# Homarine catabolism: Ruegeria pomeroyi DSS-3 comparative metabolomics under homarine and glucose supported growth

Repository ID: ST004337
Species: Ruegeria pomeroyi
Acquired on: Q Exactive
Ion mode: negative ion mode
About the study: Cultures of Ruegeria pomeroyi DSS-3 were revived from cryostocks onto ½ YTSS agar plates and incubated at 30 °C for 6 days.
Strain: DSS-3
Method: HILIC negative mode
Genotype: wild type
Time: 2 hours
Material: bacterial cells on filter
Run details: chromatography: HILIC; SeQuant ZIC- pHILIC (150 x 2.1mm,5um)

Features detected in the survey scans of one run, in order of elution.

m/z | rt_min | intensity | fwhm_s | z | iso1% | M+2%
120.0556 | 10.52 | 2.6e5 | 11 | - | - | -
121.0509 | 10.52 | 2.2e5 | 8 | - | - | -
130.0400 | 10.52 | 2.2e5 | 9 | - | - | -
131.0353 | 10.52 | 2.2e5 | 9 | - | - | -
118.0400 | 10.52 | 2.0e5 | 7 | - | - | -
171.0668 | 10.52 | 1.8e5 | 10 | - | - | -
157.0511 | 10.52 | 1.6e5 | 7 | - | - | -
147.0667 | 10.52 | 1.5e5 | 11 | - | - | -
175.0617 | 10.52 | 1.1e5 | 11 | - | - | -
146.0715 | 10.52 | 1.0e5 | 8 | - | - | -
144.0558 | 10.52 | 8.6e4 | 23 | - | - | -
193.0138 | 10.52 | 8.6e4 | 9 | - | - | -
93.0082 | 10.52 | 6.9e4 | 14 | - | - | -
156.9508 | 10.52 | 5.5e4 | 28 | - | - | -
133.0397 | 10.52 | 5.2e4 | 13 | - | - | -
200.0939 | 10.52 | 4.9e4 | 8 | - | - | -
176.9285 | 10.52 | 4.7e4 | 6 | - | - | -
135.0666 | 10.52 | 3.9e4 | 8 | - | - | -
135.0554 | 10.52 | 3.8e4 | 6 | - | - | -
313.9312 | 10.53 | 1.2e5 | 32 | - | - | -
252.0738 | 10.53 | 8.0e4 | 11 | - | - | -
149.0235 | 10.53 | 3.9e4 | 6 | - | - | -
332.8842 | 10.55 | 9.0e4 | 48 | - | - | -
210.9134 | 10.55 | 4.0e4 | 33 | - | - | -
102.0549 | 10.56 | 1.6e5 | 57 | - | - | -
214.0813 | 10.56 | 1.2e5 | 8 | - | - | -
125.8989 | 10.56 | 4.9e4 | 22 | - | - | -
237.0614 | 10.58 | 3.0e5 | 14 | 1 | 13 | -
90.9702 | 10.58 | 1.5e5 | 88 | - | - | -
293.8912 | 10.58 | 1.1e5 | 27 | - | - | -
128.0340 | 10.58 | 9.4e4 | 5 | - | - | -
354.8662 | 10.58 | 6.6e4 | 51 | - | - | -
115.0058 | 10.58 | 3.9e4 | 13 | - | - | -
370.8688 | 10.59 | 1.5e5 | 63 | 1 | 37 | -
117.0910 | 10.59 | 5.6e4 | 53 | - | - | -
194.9394 | 10.61 | 3.6e5 | 63 | - | - | -
156.9433 | 10.61 | 2.0e5 | 80 | - | - | -
312.8992 | 10.61 | 1.1e5 | 17 | - | - | -
210.0591 | 10.61 | 7.9e4 | 89 | - | - | -
216.9215 | 10.61 | 6.2e4 | 32 | - | - | -
122.9665 | 10.61 | 5.5e4 | 59 | - | - | -
156.9542 | 10.61 | 4.9e4 | 27 | - | - | -
116.9274 | 10.63 | 1.8e5 | 43 | - | - | -
61.0168 | 10.63 | 1.8e5 | 6 | - | - | -
123.9009 | 10.63 | 1.0e5 | 18 | - | - | -
188.9389 | 10.63 | 5.1e4 | 28 | - | - | -
221.1545 | 10.64 | 3.9e4 | 22 | - | - | -
100.9844 | 10.66 | 1.5e5 | 70 | - | - | -
178.0364 | 10.66 | 6.5e4 | 22 | - | - | -
129.0547 | 10.66 | 5.4e4 | 32 | - | - | -
87.0188 | 10.66 | 4.9e4 | 48 | - | - | -
176.9284 | 10.66 | 4.4e4 | 5 | - | - | -
311.9018 | 10.68 | 1.5e5 | 63 | - | - | -
234.9323 | 10.68 | 8.3e4 | 24 | - | - | -
112.0141 | 10.68 | 6.5e4 | 50 | - | - | -
148.1123 | 10.68 | 3.8e4 | 7 | - | - | -
214.0811 | 10.69 | 1.0e5 | 6 | - | - | -
134.9721 | 10.69 | 9.2e4 | 59 | - | - | -
195.9388 | 10.69 | 4.7e4 | 28 | - | - | -
195.0505 | 10.73 | 1.6e5 | 9 | - | - | -
191.0557 | 10.73 | 1.2e5 | 9 | - | - | -
61.0028 | 10.73 | 1.1e5 | 19 | - | - | -
473.2828 | 10.73 | 5.4e4 | 49 | - | - | -
61.0262 | 10.73 | 4.2e4 | 15 | - | - | -
98.0599 | 10.74 | 4.3e5 | 6 | - | - | -
155.9461 | 10.78 | 2.6e5 | 80 | - | - | -
186.0401 | 10.78 | 2.6e5 | 13 | - | - | -
194.9054 | 10.78 | 1.8e5 | 47 | - | - | -
235.9534 | 10.78 | 1.4e5 | 85 | - | - | -
112.0392 | 10.78 | 8.7e4 | 12 | - | - | -
71.0126 | 10.78 | 4.4e4 | 7 | - | - | -
168.0495 | 10.78 | 4.1e4 | 11 | - | - | -
114.0549 | 10.79 | 8.4e4 | 16 | - | - | -
227.2016 | 10.79 | 4.2e4 | 9 | - | - | -
288.1202 | 10.81 | 2.6e5 | 12 | - | - | -
336.8987 | 10.81 | 5.0e4 | 26 | - | - | -
141.0422 | 10.81 | 4.8e4 | 10 | - | - | -
316.0163 | 10.82 | 2.4e5 | 10 | - | - | -
208.0224 | 10.82 | 1.2e5 | 11 | - | - | -
140.9852 | 10.82 | 6.8e4 | 9 | - | - | -
287.0888 | 10.82 | 5.9e4 | 12 | - | - | -
82.0479 | 10.82 | 4.2e4 | 56 | - | - | -
173.0449 | 10.84 | 1.8e5 | 11 | - | - | -
360.0064 | 10.84 | 1.6e5 | 8 | - | - | -
437.9836 | 10.84 | 1.2e5 | 9 | - | - | -
133.0590 | 10.84 | 5.3e4 | 28 | - | - | -
93.0082 | 10.84 | 4.5e4 | 5 | - | - | -
119.0239 | 10.84 | 3.8e4 | 4 | - | - | -
80.0106 | 10.85 | 7.9e4 | 65 | - | - | -
95.9835 | 10.85 | 5.3e4 | 18 | - | - | -
123.0189 | 10.85 | 5.0e4 | 7 | - | - | -
393.9935 | 10.85 | 4.3e4 | 8 | - | - | -
61.0169 | 10.87 | 2.7e5 | 6 | - | - | -
162.9592 | 10.87 | 5.2e4 | 9 | - | - | -
115.0057 | 10.87 | 4.6e4 | 36 | - | - | -
216.9214 | 10.89 | 5.4e4 | 5 | - | - | -
243.0276 | 10.89 | 4.0e4 | 8 | - | - | -
72.9919 | 10.90 | 1.2e5 | 9 | - | - | -
133.0245 | 10.90 | 6.2e4 | 8 | - | - | -
61.0044 | 10.92 | 5.0e4 | 14 | - | - | -
